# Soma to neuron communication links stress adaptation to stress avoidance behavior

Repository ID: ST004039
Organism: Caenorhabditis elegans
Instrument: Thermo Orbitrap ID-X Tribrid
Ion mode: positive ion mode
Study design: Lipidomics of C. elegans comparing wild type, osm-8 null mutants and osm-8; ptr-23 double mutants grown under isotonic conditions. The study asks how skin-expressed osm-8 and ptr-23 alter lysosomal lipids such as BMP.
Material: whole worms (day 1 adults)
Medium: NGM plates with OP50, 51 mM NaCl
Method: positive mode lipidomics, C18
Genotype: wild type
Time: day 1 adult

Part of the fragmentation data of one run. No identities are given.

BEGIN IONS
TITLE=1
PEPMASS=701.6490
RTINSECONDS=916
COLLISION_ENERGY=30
81.0698 44
89.0596 100
118.1534 38
126.0115 41
311.2560 61
325.2734 77
401.2745 44
END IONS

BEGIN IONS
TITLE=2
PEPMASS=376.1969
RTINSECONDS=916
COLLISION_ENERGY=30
56.5254 94
57.2592 100
62.2936 85
62.7519 88
112.7910 95
125.7380 88
237.7625 91
354.8974 93
END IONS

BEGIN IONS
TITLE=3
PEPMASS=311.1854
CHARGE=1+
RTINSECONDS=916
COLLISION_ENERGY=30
126.9609 92
130.9506 90
207.8167 89
289.9721 100
291.1515 93
END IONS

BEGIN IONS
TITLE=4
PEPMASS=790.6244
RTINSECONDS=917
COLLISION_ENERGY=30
86.0963 3
184.0733 100
185.0765 12
END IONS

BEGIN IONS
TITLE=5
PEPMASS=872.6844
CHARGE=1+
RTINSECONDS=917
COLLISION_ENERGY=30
99.9457 2
104.1069 2
118.0017 3
184.0732 100
376.4598 2
689.5498 3
814.6376 5
END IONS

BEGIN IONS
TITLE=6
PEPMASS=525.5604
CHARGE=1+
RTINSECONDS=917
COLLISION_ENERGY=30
56.0214 31
89.0594 84
133.0861 100
271.8116 35
327.1996 43
494.1612 32
END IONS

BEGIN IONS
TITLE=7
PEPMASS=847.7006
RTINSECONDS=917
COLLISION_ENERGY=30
184.0731 100
185.0761 8
789.6207 8
END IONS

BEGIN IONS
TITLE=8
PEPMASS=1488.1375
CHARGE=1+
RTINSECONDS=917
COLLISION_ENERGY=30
219.0132 7
266.0189 7
441.3232 7
490.5002 7
589.5536 76
617.5502 100
618.5518 14
894.0823 7
1005.3521 8
END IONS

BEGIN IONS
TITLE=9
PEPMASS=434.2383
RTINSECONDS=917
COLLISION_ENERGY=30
60.1806 94
90.5910 97
241.1166 100
328.3982 100
END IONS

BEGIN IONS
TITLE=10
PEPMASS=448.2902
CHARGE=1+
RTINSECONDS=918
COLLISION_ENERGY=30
50.1632 81
54.9556 81
62.6649 84
64.8789 93
88.1116 85
195.4062 100
207.0392 88
END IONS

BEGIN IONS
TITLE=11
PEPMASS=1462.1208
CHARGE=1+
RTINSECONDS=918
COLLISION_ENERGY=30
234.2678 21
533.2336 19
563.5403 57
589.5560 82
591.5343 100
617.5462 90
END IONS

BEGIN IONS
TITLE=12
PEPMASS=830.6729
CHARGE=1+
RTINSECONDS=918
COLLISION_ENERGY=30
162.4563 15
184.0728 100
END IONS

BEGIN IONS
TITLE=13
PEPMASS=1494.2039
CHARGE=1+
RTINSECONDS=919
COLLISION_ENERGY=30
184.0732 100
185.0777 6
394.7030 5
450.7880 5
593.5331 7
891.4818 4
END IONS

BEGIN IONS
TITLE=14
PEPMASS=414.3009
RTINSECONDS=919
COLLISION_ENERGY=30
60.0738 100
64.9917 92
308.8364 91
338.9829 100
403.1566 98
END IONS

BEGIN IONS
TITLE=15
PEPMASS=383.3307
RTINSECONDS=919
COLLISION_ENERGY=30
73.8345 32
101.4546 31
102.4827 29
124.3447 33
127.6472 28
383.3312 100
END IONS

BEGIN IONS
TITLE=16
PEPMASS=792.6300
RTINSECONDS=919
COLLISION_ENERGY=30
86.0963 4
124.9995 2
184.0732 100
185.0766 32
186.0776 21
187.0808 2
END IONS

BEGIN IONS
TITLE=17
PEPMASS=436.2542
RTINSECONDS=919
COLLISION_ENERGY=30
91.0180 54
149.0236 100
163.5289 64
169.3465 53
218.6103 58
246.6155 57
END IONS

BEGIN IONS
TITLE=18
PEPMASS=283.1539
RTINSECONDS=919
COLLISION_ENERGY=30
56.1988 100
59.4680 86
82.5381 84
END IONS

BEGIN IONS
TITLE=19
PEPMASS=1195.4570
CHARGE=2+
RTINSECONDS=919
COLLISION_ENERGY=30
184.0733 100
185.0775 12
202.9959 11
208.7091 13
470.1565 11
524.1512 11
628.5680 14
752.5551 29
753.5689 13
789.6581 12
811.6251 24
1195.4652 12
1278.9836 11
2258.0156 11
END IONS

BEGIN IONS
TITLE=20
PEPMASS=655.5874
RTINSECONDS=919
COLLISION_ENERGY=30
113.0594 100
134.0725 39
243.2135 43
489.9130 51
642.0652 44
END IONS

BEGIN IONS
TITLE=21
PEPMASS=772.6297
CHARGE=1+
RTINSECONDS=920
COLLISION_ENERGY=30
86.0962 3
184.0731 100
185.0764 3
236.2368 9
238.2528 9
250.2527 45
268.2626 4
562.5521 3
574.5554 13
576.5706 3
589.5164 3
592.5641 4
772.6298 2
END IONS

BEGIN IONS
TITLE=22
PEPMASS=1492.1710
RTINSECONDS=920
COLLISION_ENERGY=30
184.0732 100
582.1443 4
591.5367 42
592.5383 60
593.5387 22
617.5500 36
618.5543 55
619.5556 25
788.6116 5
END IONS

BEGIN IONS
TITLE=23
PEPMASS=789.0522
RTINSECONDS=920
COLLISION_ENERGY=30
86.0963 2
184.0734 100
END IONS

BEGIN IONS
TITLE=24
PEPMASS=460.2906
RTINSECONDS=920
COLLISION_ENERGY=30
76.9515 56
117.8550 54
159.0656 100
383.3143 82
END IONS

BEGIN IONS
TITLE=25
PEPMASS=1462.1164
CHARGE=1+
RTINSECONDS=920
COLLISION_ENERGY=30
184.0738 3
384.2301 2
591.5348 100
592.5416 12
END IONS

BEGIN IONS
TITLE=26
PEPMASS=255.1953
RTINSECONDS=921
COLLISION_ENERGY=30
51.4945 89
72.8124 94
84.1378 94
88.6601 85
106.7611 100
141.4491 87
END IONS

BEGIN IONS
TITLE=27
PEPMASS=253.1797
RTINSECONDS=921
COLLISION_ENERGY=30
59.2385 78
73.6564 83
75.2947 100
82.5793 74
140.0954 80
140.5217 77
175.1118 88
END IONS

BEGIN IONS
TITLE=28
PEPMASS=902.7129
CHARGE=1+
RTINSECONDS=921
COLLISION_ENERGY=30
146.1655 76
155.1184 68
172.1442 100
407.0396 23
448.4763 22
477.5061 25
END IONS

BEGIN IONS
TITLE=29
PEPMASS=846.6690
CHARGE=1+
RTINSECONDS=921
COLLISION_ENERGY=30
184.0731 100
788.6177 8
END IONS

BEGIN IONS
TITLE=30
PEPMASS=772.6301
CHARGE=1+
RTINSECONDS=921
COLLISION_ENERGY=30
86.0968 3
184.0732 100
185.0768 14
186.0780 6
236.2383 7
237.2409 4
250.2515 13
251.2572 10
252.2591 3
371.9535 2
387.1881 3
575.5590 3
576.5670 6
650.3376 3
END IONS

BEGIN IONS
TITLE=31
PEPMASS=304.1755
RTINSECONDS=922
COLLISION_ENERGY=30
65.3681 93
71.6957 100
140.1563 94
177.0041 99
END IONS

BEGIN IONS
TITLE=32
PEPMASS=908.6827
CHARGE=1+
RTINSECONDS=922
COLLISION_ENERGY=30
142.1353 6
184.0732 100
233.0997 6
702.7130 7
716.5684 6
END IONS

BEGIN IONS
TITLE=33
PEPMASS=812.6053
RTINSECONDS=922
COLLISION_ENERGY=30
86.0963 20
87.0996 3
146.9818 29
147.9855 4
170.0575 6
184.0732 25
607.5684 5
628.5615 49
629.5659 100
630.5745 3
643.5657 22
752.5533 29
753.5578 90
754.5610 5
END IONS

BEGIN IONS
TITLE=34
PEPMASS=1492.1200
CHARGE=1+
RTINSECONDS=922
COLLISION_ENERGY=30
173.2095 5
184.0732 100
184.0932 8
185.0764 6
223.0628 4
475.7462 4
545.0989 5
592.5360 7
593.5424 5
618.5556 14
619.5588 7
789.6190 5
1222.9854 4
1391.9149 5
END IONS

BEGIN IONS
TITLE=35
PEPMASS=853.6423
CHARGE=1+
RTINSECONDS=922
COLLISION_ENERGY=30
176.0181 3
184.0732 100
185.0770 23
186.0778 13
515.5768 3
518.1245 4
END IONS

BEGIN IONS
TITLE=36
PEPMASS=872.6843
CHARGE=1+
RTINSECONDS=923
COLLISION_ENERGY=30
99.9835 4
146.9821 15
167.0682 3
184.0731 100
309.7502 4
487.2227 4
492.5305 4
534.2224 4
689.5508 33
690.5524 7
813.5405 10
814.6328 5
END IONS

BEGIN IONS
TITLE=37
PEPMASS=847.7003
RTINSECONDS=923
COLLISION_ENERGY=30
184.0732 100
185.0769 9
789.6227 5
END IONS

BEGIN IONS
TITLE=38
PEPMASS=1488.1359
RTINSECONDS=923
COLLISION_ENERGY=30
299.0815 32
347.2858 33
589.5563 83
617.5532 100
618.5579 34
1295.4094 33
1433.6932 35
END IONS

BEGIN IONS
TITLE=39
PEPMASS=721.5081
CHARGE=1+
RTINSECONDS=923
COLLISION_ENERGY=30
327.2147 40
417.7386 45
557.5901 50
580.5432 100
END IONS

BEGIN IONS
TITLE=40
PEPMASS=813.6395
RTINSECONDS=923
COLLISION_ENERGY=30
86.0962 4
184.0732 100
629.5609 2
630.5700 4
644.5692 3
754.5613 4
END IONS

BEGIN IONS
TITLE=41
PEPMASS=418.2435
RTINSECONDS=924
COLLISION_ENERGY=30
72.3278 89
105.2569 81
233.5302 100
END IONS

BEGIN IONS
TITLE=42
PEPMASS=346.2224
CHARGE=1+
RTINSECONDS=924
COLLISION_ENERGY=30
50.6533 95
52.2251 98
57.3909 78
62.4914 86
85.6190 78
85.9139 87
86.9876 95
91.2647 76
91.7903 80
141.5391 78
323.4451 100
END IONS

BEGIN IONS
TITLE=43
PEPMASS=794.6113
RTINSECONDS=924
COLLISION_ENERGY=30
119.9927 9
152.8078 11
184.0729 68
185.0764 20
186.0780 15
226.1255 10
480.1065 9
794.6107 100
END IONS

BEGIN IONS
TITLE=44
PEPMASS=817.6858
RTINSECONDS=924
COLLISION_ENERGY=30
86.0963 4
117.0558 2
184.0732 100
185.0766 24
186.0780 10
197.8808 2
323.0061 2
END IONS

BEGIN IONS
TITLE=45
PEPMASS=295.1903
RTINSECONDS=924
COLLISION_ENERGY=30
57.6382 99
59.7852 89
62.4717 86
64.3971 87
125.9018 100
235.8374 86
END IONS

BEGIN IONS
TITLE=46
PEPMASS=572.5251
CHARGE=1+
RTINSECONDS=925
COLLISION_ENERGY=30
60.8217 83
61.8715 78
70.3563 78
78.4529 79
91.1693 85
104.2535 86
112.1873 90
145.0311 86
181.2952 78
181.8145 100
223.5279 83
513.9502 83
END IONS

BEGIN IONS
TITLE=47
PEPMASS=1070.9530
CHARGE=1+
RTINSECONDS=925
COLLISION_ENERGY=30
113.0597 75
123.1171 40
130.9581 34
202.1074 32
248.9678 35
283.2622 38
285.1794 37
318.3900 33
340.3212 100
498.2331 30
END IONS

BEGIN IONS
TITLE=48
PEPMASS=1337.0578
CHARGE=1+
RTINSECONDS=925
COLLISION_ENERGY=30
191.9532 79
211.0395 75
512.3337 87
1183.2490 100
END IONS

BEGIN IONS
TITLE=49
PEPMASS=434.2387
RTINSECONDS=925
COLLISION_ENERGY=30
58.9577 51
88.1122 100
185.0178 43
256.1430 46
272.8624 47
295.8327 52
295.8796 49
END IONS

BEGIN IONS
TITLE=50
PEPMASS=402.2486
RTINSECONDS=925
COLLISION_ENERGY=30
88.1116 100
139.0759 39
260.1501 37
274.8187 45
392.7430 39
END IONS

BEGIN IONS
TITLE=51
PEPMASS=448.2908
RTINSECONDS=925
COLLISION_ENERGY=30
59.0603 41
88.1119 100
102.1279 38
150.9487 39
165.2048 40
END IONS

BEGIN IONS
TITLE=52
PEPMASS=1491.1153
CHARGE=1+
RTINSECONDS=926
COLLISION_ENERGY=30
184.0733 100
200.8816 6
339.2310 5
522.4903 6
527.8745 5
584.1165 6
758.5237 6
788.6187 9
END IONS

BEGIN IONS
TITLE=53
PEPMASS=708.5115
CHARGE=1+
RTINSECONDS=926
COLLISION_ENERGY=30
325.1305 10
439.2146 10
495.2658 96
551.3314 100
607.3922 56
608.7765 10
663.4553 30
END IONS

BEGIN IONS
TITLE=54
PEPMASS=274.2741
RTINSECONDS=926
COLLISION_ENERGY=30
65.2120 15
78.4810 16
171.2646 14
274.2749 100
END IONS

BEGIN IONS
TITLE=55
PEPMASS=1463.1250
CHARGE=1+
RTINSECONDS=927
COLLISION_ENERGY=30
184.0731 48
617.5477 100
618.5624 71
END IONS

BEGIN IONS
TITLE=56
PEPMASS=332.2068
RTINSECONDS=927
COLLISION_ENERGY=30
66.9439 100
69.5214 84
189.7152 98
END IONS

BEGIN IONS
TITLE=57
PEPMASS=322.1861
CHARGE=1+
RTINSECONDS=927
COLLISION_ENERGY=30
51.7202 73
55.1991 79
65.0829 76
65.2047 100
87.4021 86
89.0855 80
92.5701 78
104.4667 77
110.6985 81
128.3286 78
132.1806 78
189.6278 84
253.3287 99
END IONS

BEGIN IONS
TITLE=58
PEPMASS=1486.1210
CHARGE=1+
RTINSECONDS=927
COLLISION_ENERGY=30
165.9255 4
184.0738 16
337.2740 49
338.2787 13
392.2936 15
587.5366 4
617.5508 100
618.5532 67
619.5418 5
671.3297 3
792.4291 4
END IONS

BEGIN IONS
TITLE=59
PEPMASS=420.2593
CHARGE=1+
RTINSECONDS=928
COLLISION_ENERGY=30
59.0777 100
71.8551 83
123.6066 91
147.8079 91
286.6534 83
END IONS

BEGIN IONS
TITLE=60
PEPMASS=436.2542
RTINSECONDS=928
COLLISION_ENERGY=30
57.0696 11
149.0230 100
153.9076 10
167.0338 26
249.1956 9
END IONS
